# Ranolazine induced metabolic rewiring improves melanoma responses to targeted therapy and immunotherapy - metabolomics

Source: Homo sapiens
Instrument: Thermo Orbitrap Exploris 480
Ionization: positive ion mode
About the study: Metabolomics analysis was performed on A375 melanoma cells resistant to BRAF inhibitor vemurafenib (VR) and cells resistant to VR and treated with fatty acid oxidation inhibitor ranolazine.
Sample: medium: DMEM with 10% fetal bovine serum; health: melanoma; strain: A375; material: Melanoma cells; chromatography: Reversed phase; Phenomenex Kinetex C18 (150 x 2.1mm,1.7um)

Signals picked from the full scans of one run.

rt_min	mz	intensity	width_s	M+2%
2.03	91.053	3.6e6	1	-
2.03	404.207	3.6e6	2	-
2.03	113.071	1.6e6	2	-
2.03	443.218	1.5e6	2	-
2.03	227.410	1.2e6	2	-
2.03	760.585	1.7e7	14	12
2.03	786.601	6.9e6	16	13
2.03	734.571	2.0e6	15	-
2.03	755.247	1.9e6	3	14
2.03	810.602	1.4e6	15	-
2.03	772.585	1.3e6	12	19
2.03	406.186	1.3e6	2	-
2.03	343.296	1.2e6	2	-
2.04	732.554	7.2e6	15	-
2.04	759.573	3.2e6	14	-
2.04	703.575	2.9e6	10	-
2.04	784.586	2.9e6	14	-
2.04	227.551	2.5e6	3	-
2.04	388.176	2.2e6	2	-
2.04	808.585	1.4e6	16	-
2.04	85.076	1.8e6	1	-
2.04	295.227	1.7e6	2	-
2.04	782.568	1.2e6	18	-
2.05	80.050	1.2e7	3	-
2.05	299.110	3.8e6	2	-
2.05	331.248	3.7e6	2	-
2.05	427.267	1.8e6	2	-
2.05	202.078	1.3e6	6	-
2.06	80.050	1.3e7	1	-
2.06	277.128	2.8e6	2	-
2.06	405.285	1.1e6	2	-
2.06	758.570	6.4e6	15	-
2.06	733.558	3.3e6	15	-
2.06	706.538	2.2e6	15	-
2.06	113.071	1.5e6	1	-
2.07	85.076	3.0e6	2	-
2.07	80.050	1.4e7	1	-
2.07	98.512	3.3e6	15	-
2.08	746.570	2.1e6	17	-
2.08	496.340	1.3e6	3	-
2.09	80.050	1.4e7	1	-
2.09	228.196	5.9e6	2	-
2.09	89.507	4.7e6	5	-
2.10	80.050	1.4e7	1	-
2.10	213.146	1.1e6	2	-
2.11	300.290	2.8e6	2	-
2.11	163.112	1.9e6	2	-
2.11	364.197	1.2e6	1	-
2.11	113.071	1.9e6	1	-
2.12	331.248	2.9e6	2	-
2.12	353.230	1.2e6	2	-
2.13	80.050	1.7e7	3	-
2.13	110.020	1.1e7	4	-
2.13	87.092	1.2e6	1	-
2.15	83.060	2.6e6	5	-
2.16	80.050	1.7e7	2	-
2.16	158.154	5.5e6	1	-
2.17	80.050	1.8e7	2	-
2.18	140.082	1.5e6	1	-
2.18	99.055	1.2e6	2	-
2.19	490.080	2.7e7	2	36
2.19	85.076	4.4e6	2	-
2.19	83.060	4.1e6	2	-
2.19	113.071	3.5e6	2	-
2.19	124.087	2.8e6	2	-
2.19	87.092	1.9e6	2	-
2.19	128.118	1.2e6	2	-
2.19	126.103	1.1e6	2	-
2.22	89.507	3.9e6	3	-
2.22	110.020	8.9e6	2	-
2.23	110.020	8.5e6	1	-
2.25	80.050	1.9e7	1	-
2.25	110.020	8.1e6	1	-
2.25	182.985	1.5e6	13	-
2.26	80.050	2.2e7	4	-
2.27	110.020	1.0e7	2	-
2.27	89.507	4.2e6	5	-
2.27	83.060	2.6e6	1	-
2.27	195.102	1.3e6	2	-
2.27	80.050	2.1e7	1	-
2.27	113.071	3.2e6	4	-
2.28	99.055	1.4e6	2	-
2.28	80.050	2.1e7	1	-
2.29	154.990	1.3e6	1	-
2.29	110.020	9.8e6	5	-
2.29	85.076	4.2e6	1	-
2.29	83.060	4.0e6	2	-
2.29	87.092	1.2e6	2	-
2.30	80.050	2.3e7	2	-
2.31	110.020	9.2e6	2	-
2.31	98.512	2.2e6	15	-
2.33	182.985	1.6e6	12	-
2.33	99.055	1.4e6	2	-
2.33	154.990	1.4e6	3	-
2.33	87.092	1.4e6	1	-
2.33	89.507	3.4e6	2	-
2.35	80.050	2.4e7	3	-
2.35	110.020	8.0e6	2	-
2.35	395.363	2.5e6	2	4
2.36	80.050	2.3e7	1	-
2.36	154.990	1.2e6	21	-
2.37	99.055	1.1e6	2	-
2.38	85.076	3.1e6	2	-
2.38	89.507	3.0e6	1	-
2.39	110.020	8.6e6	1	-
2.39	140.082	1.5e6	1	-
2.39	87.092	1.4e6	2	-
2.39	80.050	3.0e7	2	-
2.39	89.507	3.9e6	2	-
2.39	111.020	2.1e6	31	-
2.39	399.251	2.1e6	2	-
2.40	110.020	9.2e6	2	-
2.41	113.071	2.8e6	1	-
2.41	124.087	3.0e6	1	-
2.41	81.045	2.9e6	3	-
2.41	99.055	2.0e6	1	-
2.41	140.082	1.4e6	2	-
2.42	279.159	1.6e6	2	-
2.43	80.050	2.7e7	3	-
2.43	124.087	1.9e6	2	-
2.44	80.050	2.9e7	1	-
2.44	89.507	3.3e6	4	-
2.45	80.050	2.5e7	1	-
2.46	110.020	7.6e6	4	-
2.48	83.061	2.0e6	2	-
2.48	124.087	1.5e6	2	-
2.48	182.985	1.5e6	3	-
2.49	80.050	2.9e7	3	-
2.49	113.071	3.4e6	2	-
2.49	140.082	1.1e6	1	-
2.50	425.215	2.8e6	2	2
2.51	80.050	2.5e7	1	-
2.51	85.076	2.4e6	2	-
2.51	99.055	1.5e6	2	-
2.52	80.050	2.8e7	1	-
2.52	80.050	2.8e7	2	-
2.54	81.053	1.7e6	22	-
2.55	110.020	5.9e6	2	-
2.55	182.985	1.3e6	3	-
2.56	85.076	2.0e6	2	-
2.56	83.060	2.8e6	3	-
2.56	113.071	2.4e6	3	-
2.56	80.050	2.8e7	3	-
2.57	182.985	1.1e6	3	-
2.57	220.116	1.3e6	2	-
2.58	81.045	2.5e6	3	-
2.58	80.050	2.6e7	2	-
2.59	80.050	2.4e7	1	-
2.60	83.061	3.5e6	1	-
2.60	140.082	1.3e6	1	-
2.61	80.050	3.0e7	1	-
2.61	80.050	2.8e7	2	-
2.62	89.507	2.4e6	4	-
2.63	124.087	3.2e6	2	-
2.63	80.050	3.2e7	3	-
2.64	81.045	2.7e6	2	-
2.64	99.055	1.6e6	2	-
2.65	468.390	1.6e6	2	3
2.65	80.050	3.6e7	1	-
2.65	424.363	1.7e6	2	3
2.65	338.342	1.1e6	3	3
2.65	429.319	1.1e6	2	3
2.66	80.050	3.5e7	2	-
2.66	380.337	1.1e6	2	-
2.66	182.985	1.3e6	15	-
2.67	87.092	1.3e6	1	-
2.69	80.050	3.1e7	1	-
2.69	110.020	5.9e6	4	-
2.69	85.076	2.8e6	1	-
2.69	81.045	2.7e6	5	-
2.69	99.055	1.6e6	2	-
2.70	80.050	3.6e7	2	-
2.70	336.326	1.1e6	2	3
2.71	80.050	3.3e7	2	-
2.73	80.050	3.2e7	1	-
2.73	110.020	4.4e6	2	-
2.74	80.050	3.7e7	2	-
2.74	110.020	4.8e6	2	-
2.74	89.507	2.2e6	4	-
2.75	85.076	2.0e6	2	-
2.76	99.055	1.3e6	5	-
2.79	80.050	3.0e7	2	-
2.80	80.050	3.2e7	1	-
2.80	394.353	1.4e6	4	3
2.80	438.379	1.3e6	3	3
2.81	113.071	2.1e6	1	-
2.82	124.087	2.2e6	2	-
2.82	99.055	1.3e6	2	-
2.82	87.092	1.1e6	2	-
2.83	81.045	2.2e6	4	-
2.83	110.020	3.2e6	1	-
2.84	80.050	3.1e7	1	-
2.84	110.020	3.4e6	4	-
2.84	124.087	1.9e6	3	-
2.84	80.050	2.6e7	1	-
2.85	80.050	2.9e7	1	-
2.86	782.567	1.6e6	13	-
2.87	113.071	2.2e6	2	-
2.87	99.055	1.6e6	3	-
2.88	358.244	1.2e6	4	-
2.88	331.284	4.2e6	2	2
2.88	81.045	2.8e6	3	-
2.88	313.274	2.2e6	2	2
2.88	353.266	1.5e6	2	2
2.90	113.071	2.6e6	2	-
2.90	99.055	1.8e6	2	-
2.91	80.050	1.4e7	1	-
2.92	80.050	1.7e7	2	-
2.93	80.050	1.6e7	1	-
2.93	80.050	1.6e7	2	-
2.94	81.045	2.7e6	2	-
2.94	83.060	2.2e6	1	-
2.94	124.087	2.0e6	2	-
2.94	85.076	1.7e6	2	-
2.95	113.071	2.0e6	1	-
2.96	80.050	2.0e7	2	-
2.97	81.045	3.7e6	1	-
2.98	80.050	2.6e7	1	-
2.98	99.055	2.3e6	2	-
3.00	81.045	2.9e6	1	-
3.00	83.060	2.7e6	1	-
3.00	140.082	1.4e6	3	-
3.01	80.050	2.1e7	2	-
3.04	80.050	2.1e7	1	-
3.05	80.050	2.4e7	1	-
3.07	113.071	1.8e6	2	-
3.08	81.045	2.6e6	3	-
3.10	80.050	2.7e7	2	-
3.11	80.050	2.3e7	1	-
3.11	642.437	3.4e6	4	9
3.11	704.452	1.3e6	4	12
3.11	647.392	1.2e6	4	10
3.13	113.071	2.7e6	4	-
3.13	124.087	2.6e6	10	-
3.14	80.050	2.3e7	3	-
3.15	81.045	2.8e6	2	-
3.16	80.050	2.1e7	1	-
3.16	85.076	2.6e6	5	-
3.17	80.050	2.5e7	2	-
3.17	81.045	2.5e6	2	-
3.18	80.050	2.2e7	1	-
3.20	80.050	2.6e7	2	-
3.20	81.045	3.5e6	1	-
3.20	124.087	1.4e6	1	-
3.21	80.050	2.1e7	1	-
3.21	83.060	2.5e6	1	-
3.21	85.076	2.1e6	2	-
3.21	99.055	2.0e6	2	-
3.22	124.087	2.5e6	2	-
3.22	81.045	4.0e6	2	-
3.23	80.050	2.6e7	1	-
3.24	80.050	2.6e7	2	-
3.26	80.050	2.5e7	2	-
3.27	80.050	2.0e7	1	-
3.29	140.082	1.1e6	1	-
3.29	85.076	2.8e6	1	-
3.29	80.050	2.4e7	1	-
3.30	80.050	2.7e7	1	-
3.31	80.050	1.8e7	1	-
3.32	81.045	2.1e6	1	-
3.33	113.071	2.2e6	1	-
3.33	99.055	1.5e6	2	-
3.33	359.316	2.0e6	2	3
3.33	381.298	1.3e6	3	2
3.35	124.087	1.5e6	2	-
3.36	80.050	9.2e6	1	-
3.37	80.050	1.7e7	2	-
3.38	81.045	2.6e6	3	-
3.38	83.060	2.0e6	5	-
3.38	80.050	1.8e7	1	-
3.39	80.050	2.0e7	2	-
3.40	80.050	2.1e7	1	-
3.41	80.050	1.7e7	1	-
3.41	81.045	3.1e6	1	-
3.41	124.087	2.2e6	4	-
3.41	99.055	1.9e6	1	-
3.41	83.060	1.9e6	1	-
3.41	85.076	1.5e6	4	-
3.42	80.050	1.8e7	2	-
3.43	85.076	2.0e6	2	-
3.43	81.045	3.4e6	3	-
3.43	124.087	2.4e6	2	-
3.43	113.071	2.2e6	2	-
3.43	83.061	2.1e6	2	-
3.44	80.050	2.0e7	2	-
3.46	81.053	1.3e6	12	-
3.47	80.050	2.2e7	4	-
3.49	81.045	3.0e6	2	-
3.49	99.055	1.9e6	2	-
3.51	99.055	1.8e6	2	-
3.53	113.071	4.1e6	2	-
3.53	83.061	3.1e6	2	-
3.53	124.087	2.8e6	4	-
3.53	140.082	1.4e6	2	-
3.53	80.050	1.8e7	3	-
3.54	85.076	1.7e6	3	-
3.55	81.045	2.9e6	1	-
3.56	619.361	4.0e6	2	8
3.56	614.405	2.3e6	2	8
3.57	81.045	4.4e6	2	-
3.57	124.087	2.8e6	1	-
3.57	99.055	2.7e6	1	-
3.58	83.060	2.6e6	1	-
3.60	85.076	2.3e6	2	-
3.60	81.045	4.0e6	2	-
3.60	99.055	2.3e6	2	-
3.61	80.050	1.5e7	1	-
3.61	369.352	1.9e6	9	-
3.61	782.567	1.5e6	13	-
3.63	83.060	2.0e6	3	-
3.63	80.050	1.8e7	2	-
3.65	83.061	2.0e6	2	-
3.65	80.050	1.8e7	1	-
3.67	99.055	1.7e6	1	-
3.67	80.050	2.0e7	2	-
3.68	113.071	1.8e6	2	-
3.69	83.060	3.0e6	2	-
3.69	81.045	4.6e6	4	-
3.69	124.087	3.3e6	2	-
3.69	99.055	2.9e6	1	-
3.69	85.076	2.5e6	1	-
3.69	123.079	1.1e6	3	-
3.70	80.050	2.0e7	1	-
3.70	80.050	2.1e7	1	-
3.71	80.049	2.3e7	1	-
3.73	80.050	2.3e7	1	-
3.74	676.421	3.4e6	2	11
3.75	80.050	3.8e7	3	-
3.75	614.405	9.0e6	3	9
3.76	85.076	6.1e6	3	-
3.76	83.060	5.1e6	2	-
3.76	391.284	3.8e6	3	2
3.76	81.045	3.8e6	4	-
3.76	124.087	3.5e6	3	-
3.76	113.071	3.3e6	3	-
3.76	99.055	2.3e6	3	-
3.76	128.118	1.6e6	3	-
3.76	87.092	1.3e6	4	-
3.76	640.421	1.1e6	3	-
3.77	80.050	6.3e7	3	-
3.77	90.977	1.5e6	1	-
3.77	619.361	6.0e6	4	9
3.77	642.437	1.5e6	2	9
3.77	69.045	1.3e6	2	-
3.78	413.266	4.4e6	2	3
3.78	425.215	2.4e6	2	4
3.78	102.128	2.0e6	1	-
3.78	74.096	1.7e6	2	-
3.78	101.071	1.3e6	2	-
3.78	247.167	6.9e6	2	-
3.78	226.952	5.2e6	2	-
3.78	635.335	3.8e6	2	7
3.78	90.977	2.6e6	1	-
3.78	158.964	1.5e6	2	-
3.78	362.926	1.4e6	2	-
3.78	112.112	1.3e6	2	-
3.78	430.914	1.2e6	2	-
3.79	144.982	1.0e7	2	50
3.79	760.585	8.9e6	3	12
3.79	786.601	4.3e6	3	13
3.79	782.567	4.1e6	2	-
3.79	732.554	4.0e6	3	-
3.79	758.570	3.9e6	3	-
3.79	83.060	3.8e6	1	-
3.79	808.584	1.9e6	2	-
3.79	754.536	1.7e6	2	-
3.79	780.552	1.5e6	2	-
3.79	784.586	1.5e6	3	-
3.79	746.570	1.3e6	4	9
3.79	118.086	2.9e6	1	-
3.79	140.068	1.4e6	1	-
3.79	80.050	1.1e8	2	-
3.79	223.988	2.4e6	2	-
3.80	118.528	2.4e6	1	-
3.81	131.534	4.7e6	1	-
3.81	112.528	4.0e6	1	-
3.81	68.993	3.7e6	1	-
3.81	130.522	3.3e6	1	-
3.81	112.519	1.2e6	3	-
3.81	80.050	7.7e7	1	-
3.81	90.507	1.1e7	1	-
3.81	130.533	8.0e6	1	-
3.81	111.522	5.6e6	3	-
3.81	186.981	5.1e6	2	14
3.81	393.740	4.7e6	2	-
3.81	99.014	4.7e6	1	-
3.81	109.522	4.5e6	2	-
3.81	110.519	4.0e6	2	-
3.81	420.764	4.0e6	2	-
3.81	406.748	3.8e6	3	-
3.81	132.531	2.9e6	1	-
3.81	89.008	2.1e6	2	-
3.81	195.993	2.1e6	3	-
3.81	119.014	1.8e6	4	-
3.81	109.524	1.5e6	4	-
3.81	99.012	1.4e6	2	-
3.81	234.132	1.1e6	2	-
3.82	110.020	2.8e8	2	-
3.82	89.507	1.5e8	2	2
3.82	182.985	8.5e7	3	16
